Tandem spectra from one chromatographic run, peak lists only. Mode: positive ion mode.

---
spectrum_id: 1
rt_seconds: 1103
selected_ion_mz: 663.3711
mz: [336.201,337.243,449.222,475.078,495.241,496.221,521.709,523.457,549.183,550.258,551.236,552.285,564.491,602.109,605.163,607.257,608.308,615.892,617.077,618.140,626.218,634.147,639.649,640.338,642.963,644.527,652.618,660.119]
relInt: [0.296,0.120,0.180,0.078,0.403,0.302,0.062,0.175,0.274,0.114,0.753,0.213,0.075,0.070,0.079,1.000,0.258,0.082,0.075,0.071,0.075,0.110,0.079,0.079,0.069,0.119,0.140,0.070]

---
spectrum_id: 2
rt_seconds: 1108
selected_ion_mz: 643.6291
mz: [405.928,407.274,481.179,514.084,544.959,550.962,551.148,551.987,567.241,581.110,581.678,584.213,587.120,592.397,596.254,596.760,597.148,598.428,607.959,615.359,619.713,620.179,625.588,628.835,629.398,634.219,634.877,635.959]
relInt: [0.238,0.370,0.239,0.373,0.471,0.937,0.341,0.257,0.340,0.233,0.439,0.357,0.347,0.254,0.331,0.522,0.294,0.504,0.234,0.293,0.282,0.265,0.788,0.498,0.228,0.422,0.488,1.000]

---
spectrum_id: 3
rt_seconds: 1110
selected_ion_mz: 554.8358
mz: [298.897,374.262,455.111,476.992,491.891,492.803,494.803,499.799,500.723,508.522,509.536,511.131,512.984,519.139,521.263,522.803,525.366,532.523,533.442,535.014,536.944,537.495,539.117,540.059,541.589,543.969,544.867,550.276]
relInt: [0.234,0.293,0.639,0.272,0.348,0.331,0.310,0.417,0.331,0.287,0.737,0.319,0.331,0.384,0.330,0.349,0.835,1.000,0.249,0.278,0.333,0.358,0.263,0.236,0.288,0.268,0.438,0.240]

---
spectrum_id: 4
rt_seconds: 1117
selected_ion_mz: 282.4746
mz: [107.105,109.107,111.090,121.062,135.087,149.091,150.051,151.139,153.193,163.132,164.006,167.164,177.150,184.237,191.216,205.097,226.155,247.196,248.162,263.084,264.263,265.157,266.158]
relInt: [0.044,0.112,0.045,0.046,0.149,0.134,0.050,0.098,0.056,0.192,0.047,0.061,0.230,0.059,0.057,0.093,0.088,1.000,0.158,0.049,0.109,0.616,0.174]

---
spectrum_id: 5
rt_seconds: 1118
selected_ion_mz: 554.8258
mz: [365.976,420.959,436.057,438.140,443.709,455.142,456.274,493.097,495.585,496.922,498.929,502.251,512.784,523.384,527.148,530.428,530.937,531.171,533.971,534.401,535.012,535.249,536.797,538.553,539.647,545.242,545.535,551.143]
relInt: [0.382,0.777,0.334,0.323,0.316,0.473,0.466,0.552,1.000,0.540,0.634,0.366,0.373,0.342,0.376,0.519,0.438,0.385,0.564,0.469,0.433,0.509,0.755,0.543,0.447,0.380,0.366,0.542]

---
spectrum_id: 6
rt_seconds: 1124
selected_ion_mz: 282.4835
mz: [107.125,109.133,111.135,114.112,121.145,125.165,127.053,128.095,135.137,137.091,149.094,151.172,156.084,163.152,165.156,177.133,191.115,193.177,198.076,216.022,226.233,247.179,248.188,265.253,266.221]
relInt: [0.050,0.068,0.075,0.041,0.089,0.048,0.057,0.047,0.063,0.098,0.137,0.107,0.042,0.187,0.063,0.116,0.050,0.048,0.083,0.047,0.067,1.000,0.302,0.780,0.250]

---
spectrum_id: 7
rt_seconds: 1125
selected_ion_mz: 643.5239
mz: [361.111,510.429,527.709,542.694,543.861,547.580,549.209,550.898,552.823,561.209,567.553,584.432,585.176,587.130,599.430,601.012,603.087,608.116,612.303,616.746,617.618,619.129,621.095,625.305,626.502,629.351,631.234,634.356]
relInt: [0.180,0.188,0.256,0.250,0.214,0.419,0.211,1.000,0.179,0.366,0.209,0.223,0.283,0.202,0.230,0.216,0.613,0.461,0.918,0.372,0.664,0.442,0.311,0.503,0.482,0.232,0.274,0.229]

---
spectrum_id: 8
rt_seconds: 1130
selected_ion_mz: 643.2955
mz: [227.097,498.092,505.116,506.522,520.956,527.210,543.109,550.965,552.010,552.956,572.797,574.850,584.373,595.546,597.076,597.975,601.178,603.150,607.585,613.070,613.959,619.781,620.244,626.005,628.496,633.897,635.616,640.993]
relInt: [0.149,0.288,0.147,0.241,0.157,0.161,0.171,1.000,0.217,0.488,0.186,0.226,0.198,0.180,0.207,0.298,0.149,0.177,0.146,0.155,0.223,0.546,0.146,0.209,0.174,0.255,0.219,0.230]

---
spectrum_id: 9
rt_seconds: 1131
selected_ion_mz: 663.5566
mz: [262.741,336.115,337.124,418.773,495.214,497.240,540.116,549.178,551.266,551.493,552.215,564.441,579.522,586.712,607.310,608.297,608.494,616.025,620.862,626.461,631.022,633.171,639.698,645.607,646.898,652.026,654.328,657.178]
relInt: [0.076,0.202,0.081,0.082,0.235,0.068,0.078,0.228,0.692,0.105,0.323,0.179,0.136,0.080,1.000,0.247,0.073,0.156,0.082,0.191,0.139,0.081,0.095,0.082,0.080,0.233,0.121,0.115]

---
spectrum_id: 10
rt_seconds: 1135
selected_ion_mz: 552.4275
mz: [359.850,361.879,362.876,471.079,473.227,474.405,490.061,491.128,491.553,491.953,492.190,492.582,492.914,494.301,494.794,496.709,497.074,498.335,504.911,512.922,522.463,522.719,523.363,523.737,524.027,524.590,530.092,534.250]
relInt: [0.140,1.000,0.182,0.104,0.137,0.100,0.090,0.137,0.320,0.316,0.156,0.110,0.090,0.165,0.257,0.095,0.092,0.099,0.116,0.102,0.100,0.104,0.112,0.173,0.128,0.092,0.125,0.272]

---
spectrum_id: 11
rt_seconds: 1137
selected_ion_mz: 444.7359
mz: [310.122,338.170,344.923,345.810,363.869,364.174,365.028,365.280,365.817,366.400,366.773,367.011,368.099,368.296,369.712,370.388,371.202,371.766,386.708,397.987,398.200,398.829,399.284,399.917,419.284,422.761,430.873,438.687]
relInt: [0.208,0.183,0.725,0.874,0.242,0.259,1.000,0.212,0.409,0.335,0.577,0.265,0.360,0.284,0.488,0.184,0.288,0.186,0.187,0.591,0.347,0.859,0.936,0.264,0.218,0.192,0.232,0.217]

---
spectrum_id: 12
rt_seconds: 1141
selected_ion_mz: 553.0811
mz: [361.853,362.796,363.875,473.138,490.293,490.735,492.177,492.707,493.057,493.575,493.776,494.066,494.540,494.938,495.243,497.193,501.921,507.087,507.687,515.288,518.257,523.170,523.524,523.959,525.203,527.144,534.227,543.935]
relInt: [1.000,0.132,0.113,0.129,0.164,0.166,0.145,0.120,0.125,0.166,0.178,0.125,0.240,0.143,0.132,0.180,0.110,0.133,0.175,0.156,0.156,0.141,0.288,0.245,0.137,0.120,0.275,0.174]

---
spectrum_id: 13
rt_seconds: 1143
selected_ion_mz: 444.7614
mz: [133.084,223.053,246.209,258.053,283.116,301.991,311.240,317.146,338.145,349.115,375.098,396.869,397.214,397.398,398.865,403.210,403.467,407.368,410.709,415.741,423.015,425.182,427.342,427.897,428.353,428.685,428.991,442.116]
relInt: [0.174,0.160,0.154,0.614,0.154,0.412,0.079,0.125,0.075,0.140,0.333,0.143,0.089,1.000,0.080,0.257,0.198,0.178,0.212,0.373,0.644,0.412,0.313,0.149,0.458,0.208,0.314,0.349]

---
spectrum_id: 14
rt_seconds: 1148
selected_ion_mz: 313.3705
mz: [109.124,111.140,117.116,123.003,137.045,139.960,154.807,162.998,173.053,180.022,213.147,219.029,219.746,227.053,228.243,237.147,239.063,257.147,258.054,267.121,277.088,278.022,286.834,292.678,293.334,293.959,295.174,296.354]
relInt: [0.249,1.000,0.172,0.158,0.390,0.330,0.253,0.235,0.156,0.320,0.350,0.352,0.497,0.185,0.219,0.216,0.391,0.290,0.199,0.180,0.229,0.630,0.153,0.206,0.352,0.257,0.256,0.522]

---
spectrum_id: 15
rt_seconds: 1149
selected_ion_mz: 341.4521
mz: [103.099,107.147,125.114,133.045,137.022,167.053,179.052,187.084,187.976,191.178,236.022,249.272,250.771,267.116,271.147,285.284,293.897,294.315,295.085,307.902,311.865,324.022]
relInt: [0.214,0.118,0.041,0.218,0.053,0.132,0.170,0.115,0.081,0.230,0.061,0.104,0.070,0.107,0.081,1.000,0.115,0.254,0.160,0.048,0.058,0.053]

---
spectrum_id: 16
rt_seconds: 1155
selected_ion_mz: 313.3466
mz: [103.107,109.059,111.014,123.052,135.126,137.084,177.053,179.178,182.052,186.990,189.160,211.135,215.217,226.084,228.163,237.153,238.159,239.154,242.959,252.178,254.958,255.212,257.272,258.209,268.991,276.053,297.241,307.741]
relInt: [0.216,1.000,0.202,0.340,0.440,0.121,0.214,0.632,0.131,0.143,0.131,0.432,0.324,0.111,0.540,0.584,0.357,0.211,0.395,0.108,0.156,0.363,0.570,0.218,0.254,0.152,0.225,0.315]

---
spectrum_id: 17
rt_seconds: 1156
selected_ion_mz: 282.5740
mz: [105.053,107.064,111.135,121.042,125.048,135.108,139.116,149.100,151.148,163.166,177.043,185.001,191.128,195.116,198.197,198.933,205.239,221.178,223.130,226.260,247.184,248.203,259.832,262.909,263.242,265.197,266.220,268.762]
relInt: [0.066,0.087,0.227,0.125,0.050,0.208,0.079,0.120,0.103,0.146,0.076,0.062,0.129,0.048,0.079,0.085,0.064,0.074,0.067,0.074,1.000,0.284,0.048,0.048,0.053,0.694,0.163,0.077]

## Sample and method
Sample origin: Fungi
Acquired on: amaZon X
Preparation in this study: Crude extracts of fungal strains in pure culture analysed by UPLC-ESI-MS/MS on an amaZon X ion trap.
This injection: material: crude extract of pure fungal culture; setting: root endosphere isolate; method: UPLC-ESI-MS/MS, amaZon X
Study: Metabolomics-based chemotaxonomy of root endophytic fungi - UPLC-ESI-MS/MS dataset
